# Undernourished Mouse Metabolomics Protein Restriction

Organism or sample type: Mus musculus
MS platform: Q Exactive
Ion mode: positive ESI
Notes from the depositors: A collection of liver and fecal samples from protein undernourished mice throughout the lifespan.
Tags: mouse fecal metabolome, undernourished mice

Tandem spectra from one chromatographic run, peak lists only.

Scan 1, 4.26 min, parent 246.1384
mz,intensity
71.087,27
84.046,85
99.082,17
102.057,33
130.052,100
148.063,79
170.063,5
171.067,26
229.148,4
246.138,8

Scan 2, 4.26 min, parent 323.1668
mz,intensity
124.078,42
125.146,6
136.078,59
164.074,100
182.085,86
222.792,5

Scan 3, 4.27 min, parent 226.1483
mz,intensity
67.056,24
69.071,11
76.041,35
81.071,24
107.087,6
109.103,100
123.119,25
151.115,10
158.084,7
170.084,5
180.141,12
226.147,18

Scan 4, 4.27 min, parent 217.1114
mz,intensity
55.056,34
67.056,4
72.082,6
83.051,58
89.025,5
89.061,19
101.062,26
111.046,100
113.061,8
127.078,8
129.057,16
155.073,95
173.084,78
199.100,14
217.111,86

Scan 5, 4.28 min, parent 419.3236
mz,intensity
57.071,52
71.087,100
85.103,52
127.150,7
149.026,97

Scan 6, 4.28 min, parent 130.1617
mz,intensity
57.071,6
74.025,13
74.098,7
84.046,7
84.082,6
87.006,8
88.114,60
130.161,100

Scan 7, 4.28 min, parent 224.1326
mz,intensity
58.066,15
60.082,8
79.056,30
91.056,19
93.072,73
95.051,6
105.047,4
113.966,4
119.051,9
121.067,25
121.103,4
141.961,3
149.099,5
155.977,4
159.972,4
165.058,38
200.975,5
224.132,100

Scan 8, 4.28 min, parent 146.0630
mz,intensity
91.056,13
118.067,100
146.063,28

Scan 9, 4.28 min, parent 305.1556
mz,intensity
91.056,5
122.062,10
124.078,9
136.078,100
152.073,18
164.074,78
170.085,7
182.084,21
287.143,8

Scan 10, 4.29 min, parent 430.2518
mz,intensity
67.056,5
81.071,26
84.082,22
87.046,7
95.087,5
99.046,37
102.093,20
115.041,31
123.119,29
159.068,49
216.127,100
430.251,66

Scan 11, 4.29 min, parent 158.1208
mz,intensity
55.936,18
56.051,47
69.071,17
70.066,10
72.938,6
86.098,42
102.057,26
112.114,100
128.953,11
130.068,4
130.125,7
135.948,5
146.964,5
158.120,16

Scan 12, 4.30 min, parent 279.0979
mz,intensity
57.071,6
91.056,6
92.051,12
108.046,14
117.072,4
121.031,5
124.089,21
149.026,96
156.014,7
165.094,6
201.050,22
204.047,19
219.061,32
279.098,100

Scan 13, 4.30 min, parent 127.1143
mz,intensity
57.035,100
67.056,9
81.071,6
109.103,40
127.114,33

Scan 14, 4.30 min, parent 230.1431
mz,intensity
67.056,10
76.041,7
81.071,43
99.082,100
109.103,36
137.099,4
156.068,5
173.120,4
212.133,11
230.143,20

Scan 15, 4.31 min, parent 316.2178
mz,intensity
60.082,8
67.056,14
69.071,6
79.056,5
81.071,22
85.030,10
93.072,5
95.087,100
99.082,15
113.098,38
116.073,5
121.104,4
139.114,4
203.131,6
257.143,5
316.217,73

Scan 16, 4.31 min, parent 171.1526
mz,intensity
55.056,29
69.071,4
72.046,95
83.087,40
86.098,4
89.073,94
89.942,9
93.071,7
100.114,6
107.088,6
107.952,4
111.046,4
111.082,16
125.099,10
130.969,9
142.149,4
148.980,21
171.152,100

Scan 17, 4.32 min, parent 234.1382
mz,intensity
55.055,9
83.051,15
86.902,5
88.023,4
89.061,4
101.062,13
111.046,50
129.058,8
130.068,8
131.071,26
155.073,47
173.084,37
199.100,9
217.111,100

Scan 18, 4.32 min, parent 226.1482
mz,intensity
67.056,23
69.071,10
76.041,32
81.071,24
107.088,7
109.103,100
123.119,25
133.104,5
151.115,11
158.084,6
170.084,5
180.141,12
226.147,19

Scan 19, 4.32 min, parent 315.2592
mz,intensity
55.055,8
67.055,9
69.071,41
79.056,13
81.071,28
93.072,24
95.087,20
97.067,21
97.103,16
111.119,8
121.103,49
139.114,51
157.125,10
185.121,12
203.131,100
213.113,10
259.195,28
269.105,38

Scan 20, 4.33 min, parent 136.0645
mz,intensity
61.887,1
91.056,21
94.042,1
118.067,13
119.037,3
119.051,2
136.064,100

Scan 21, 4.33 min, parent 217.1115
mz,intensity
55.056,28
72.082,10
83.051,50
89.061,9
101.061,18
111.046,75
127.078,6
129.057,15
137.063,7
155.073,100
173.084,72
194.891,6
199.100,10
217.111,72

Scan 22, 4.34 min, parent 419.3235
mz,intensity
57.071,46
71.087,100
85.103,50
127.151,7
149.026,73

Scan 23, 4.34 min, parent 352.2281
mz,intensity
121.031,4
124.078,6
126.094,5
136.078,31
138.094,26
152.073,10
164.074,100
170.084,5
182.085,22
274.097,7
289.160,18
307.171,19

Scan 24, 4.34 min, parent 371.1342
mz,intensity
106.067,10
148.078,26
166.089,100
273.164,5
291.175,15

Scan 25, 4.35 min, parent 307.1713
mz,intensity
124.078,13
126.093,6
136.078,61
138.094,38
152.073,14
164.074,100
182.084,28
289.160,6

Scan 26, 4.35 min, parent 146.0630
mz,intensity
91.056,12
118.067,100
146.063,31

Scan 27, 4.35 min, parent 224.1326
mz,intensity
58.066,13
60.082,10
79.056,26
91.056,22
93.072,73
95.051,4
105.047,4
113.966,3
119.052,9
121.067,25
121.104,3
155.977,4
159.973,3
165.058,39
200.976,4
224.132,100

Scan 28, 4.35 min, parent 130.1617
mz,intensity
57.071,9
74.025,15
74.098,7
84.046,5
84.082,6
85.066,4
87.006,7
88.114,57
130.161,100

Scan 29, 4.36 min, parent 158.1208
mz,intensity
55.936,15
56.051,49
69.071,17
70.066,8
72.939,8
86.098,40
102.057,24
112.114,100
128.953,15
130.125,9
135.948,6
146.964,6
158.120,16

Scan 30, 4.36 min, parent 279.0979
mz,intensity
57.071,6
91.056,5
92.051,9
108.046,14
121.031,4
124.089,14
149.026,100
156.014,8
201.050,21
204.047,18
219.061,32
279.098,97

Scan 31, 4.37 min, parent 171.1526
mz,intensity
55.056,28
69.071,4
72.046,100
83.087,28
89.073,84
89.941,6
93.072,7
107.088,4
111.082,17
125.099,9
130.969,6
148.980,13
171.152,95

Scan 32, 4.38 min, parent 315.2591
mz,intensity
55.056,14
69.071,30
79.056,14
81.071,27
93.071,27
95.088,12
97.066,11
97.103,19
121.103,50
133.067,15
139.114,55
159.095,24
184.090,34
185.121,12
203.131,100
258.092,20
259.194,37
269.105,43

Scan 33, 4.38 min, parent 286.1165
mz,intensity
55.019,25
67.056,23
88.041,34
91.056,32
95.051,21
97.012,21
97.067,54
111.028,27
111.046,85
119.088,31
123.046,35
151.024,29
151.060,46
164.110,27
165.094,83
179.056,23
181.072,100
286.116,54

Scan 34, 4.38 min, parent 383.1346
mz,intensity
67.056,6
94.067,8
120.083,14
122.062,38
136.078,4
138.094,9
162.094,8
164.073,7
180.105,100
182.085,6
301.160,68

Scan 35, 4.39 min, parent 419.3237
mz,intensity
57.071,52
71.087,100
85.103,55
121.031,4
127.150,6
149.026,84

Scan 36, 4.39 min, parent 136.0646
mz,intensity
59.019,1
91.056,22
96.886,1
118.067,11
119.038,5
119.051,3
136.064,100

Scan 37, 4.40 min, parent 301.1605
mz,intensity
94.067,11
95.087,5
120.083,17
121.090,8
122.062,27
138.094,10
179.098,6
180.105,100
241.101,9
255.116,10
283.112,15
301.161,15

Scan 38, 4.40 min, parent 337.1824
mz,intensity
124.078,16
136.078,58
164.074,100
182.085,82

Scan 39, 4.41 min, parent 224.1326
mz,intensity
58.066,15
60.082,8
79.056,29
91.056,19
93.072,78
95.051,5
113.966,5
119.051,8
121.067,21
155.978,4
165.058,41
177.959,3
200.976,4
224.132,100

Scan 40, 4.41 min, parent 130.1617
mz,intensity
57.071,8
74.025,12
74.098,8
84.046,5
84.082,5
85.066,3
86.098,3
87.006,7
88.114,59
103.056,3
130.161,100

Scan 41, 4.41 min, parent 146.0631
mz,intensity
91.056,11
118.067,100
146.063,32

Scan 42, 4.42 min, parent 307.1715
mz,intensity
124.078,29
136.078,54
138.094,29
152.074,12
164.073,100
166.090,10
182.084,25
289.158,6

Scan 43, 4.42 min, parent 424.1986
mz,intensity
123.046,6
124.078,26
138.094,8
180.105,100
303.176,47

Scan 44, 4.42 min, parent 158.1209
mz,intensity
55.936,16
56.051,48
69.071,21
70.066,8
72.938,7
86.098,39
102.057,27
112.114,100
128.953,13
130.068,4
130.125,6
135.948,6
146.964,5
158.120,15

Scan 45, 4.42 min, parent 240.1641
mz,intensity
57.071,8
67.056,9
69.071,57
76.041,68
81.071,69
95.087,34
109.067,20
121.103,11
123.082,9
123.119,100
137.135,30
138.094,11
147.120,7
165.130,22
172.100,37
184.100,12
194.157,13
240.164,53

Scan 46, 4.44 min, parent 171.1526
mz,intensity
55.056,25
69.071,5
72.046,100
83.087,26
89.073,74
89.942,7
93.072,5
100.114,5
111.082,10
125.099,6
130.969,6
133.963,4
142.150,4
148.980,12
153.094,6
171.152,86

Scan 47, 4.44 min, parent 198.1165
mz,intensity
55.055,8
67.056,25
74.025,7
76.041,51
79.056,5
81.071,34
93.072,8
95.087,100
123.083,17
152.110,29
198.116,13

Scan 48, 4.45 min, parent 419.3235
mz,intensity
57.071,48
71.087,100
85.103,52
121.031,7
127.151,7
149.026,79

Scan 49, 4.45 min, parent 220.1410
mz,intensity
55.019,4
55.055,55
61.012,31
67.056,8
69.035,6
69.071,7
73.030,5
79.056,6
81.071,10
83.087,37
97.103,79
107.088,10
115.060,8
125.098,80
143.109,23
203.114,100

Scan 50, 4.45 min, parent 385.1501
mz,intensity
120.083,7
124.078,24
138.094,8
180.105,100
303.176,32

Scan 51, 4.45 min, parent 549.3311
mz,intensity
81.071,13
95.087,11
126.024,73
157.104,15
183.120,14
185.136,11
197.136,13
209.136,25
211.152,13
225.167,14
227.147,16
253.163,12
317.232,24
335.242,54
460.259,100
478.271,77
496.281,40
514.291,19

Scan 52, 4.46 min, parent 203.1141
mz,intensity
55.019,8
55.055,96
61.012,45
67.055,8
69.035,9
69.071,12
73.030,6
79.056,11
81.071,16
83.050,5
83.087,58
97.103,100
107.087,16
115.060,8
125.098,67
143.109,9
203.114,4

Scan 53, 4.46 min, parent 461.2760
mz,intensity
55.056,25
61.012,17
67.055,4
69.035,5
79.056,5
83.087,20
97.103,52
107.087,6
125.098,64
139.114,4
143.109,15
167.110,8
203.114,100
220.140,74

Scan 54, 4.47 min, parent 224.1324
mz,intensity
58.066,15
59.050,3
60.082,9
73.066,5
79.056,27
91.056,22
93.072,71
95.051,6
105.046,4
107.088,5
113.965,5
119.052,9
121.067,23
121.103,7
155.977,5
165.058,39
200.976,4
224.132,100

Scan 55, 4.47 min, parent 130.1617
mz,intensity
57.071,8
74.025,13
74.098,9
84.046,4
84.082,7
87.006,4
88.114,69
130.161,100

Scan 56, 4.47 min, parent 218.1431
mz,intensity
55.019,7
55.056,51
67.055,5
69.035,4
69.071,8
76.041,100
79.056,9
81.071,13
83.087,12
95.087,5
97.103,43
107.087,6
113.062,9
123.083,4
125.098,27
200.132,24
201.115,10

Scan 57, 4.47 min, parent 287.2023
mz,intensity
69.035,12
83.051,43
139.114,49
140.073,6
157.079,9
167.110,100
168.068,5
175.090,27
186.079,10
230.097,10
242.143,25
255.092,8

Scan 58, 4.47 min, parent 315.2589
mz,intensity
55.055,13
69.071,40
79.056,14
81.071,37
83.051,12
93.072,21
95.087,14
97.066,13
97.103,18
107.087,10
111.119,9
121.103,59
139.114,56
149.099,11
203.131,100
259.195,50
269.105,53
287.114,11

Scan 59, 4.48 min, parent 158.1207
mz,intensity
55.936,13
56.051,48
69.071,19
70.066,8
72.938,6
86.098,43
102.057,24
112.114,100
128.953,10
130.068,4
130.125,7
135.948,5
146.964,4
158.121,17

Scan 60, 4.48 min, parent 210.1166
mz,intensity
95.087,11
96.083,9
122.099,4
123.083,7
124.078,100
164.110,13
165.093,8
192.105,13
210.116,31
